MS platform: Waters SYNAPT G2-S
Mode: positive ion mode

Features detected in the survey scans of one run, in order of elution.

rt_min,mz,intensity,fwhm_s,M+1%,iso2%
14.97,741.481,3.7e2,22,-,-
14.97,310.196,3.5e2,43,-,-
14.97,224.085,3.3e2,5,-,-
14.97,829.648,3.2e2,11,-,-
14.97,802.582,3.0e2,8,-,-
14.97,345.148,2.6e2,6,-,-
14.97,623.288,2.6e2,13,-,-
14.97,745.545,2.4e2,19,-,-
14.97,729.537,2.4e2,25,-,-
14.98,288.080,3.8e2,9,-,-
14.98,376.093,3.1e2,7,-,-
14.98,679.583,3.0e2,12,-,-
14.98,337.229,2.5e2,10,-,-
14.98,764.197,2.4e2,17,-,-
15.00,209.007,4.1e2,14,-,-
15.00,505.097,3.5e2,5,-,-
15.00,163.073,3.2e2,13,-,-
15.00,332.296,2.6e2,10,-,-
15.00,614.470,2.6e2,16,-,-
15.00,732.532,2.3e2,14,-,-
15.00,174.086,2.3e2,8,-,-
15.02,752.624,5.1e2,30,-,-
15.02,312.357,3.4e2,62,-,-
15.02,468.382,2.7e2,20,-,-
15.02,721.598,2.7e2,22,-,-
15.02,333.055,2.6e2,16,-,-
15.03,667.551,4.6e2,11,50,-
15.05,727.557,4.0e2,15,-,-
15.05,306.302,2.9e2,27,-,-
15.05,166.083,2.9e2,38,-,-
15.05,180.060,2.9e2,35,-,-
15.05,354.279,2.8e2,19,-,-
15.05,474.995,2.8e2,20,-,-
15.05,338.156,2.8e2,37,-,-
15.05,767.508,2.7e2,11,-,-
15.08,765.515,5.4e2,8,-,-
15.08,667.546,5.0e2,38,-,-
15.08,502.489,3.4e2,35,-,-
15.08,728.558,3.3e2,18,-,-
15.08,520.130,2.6e2,14,-,-
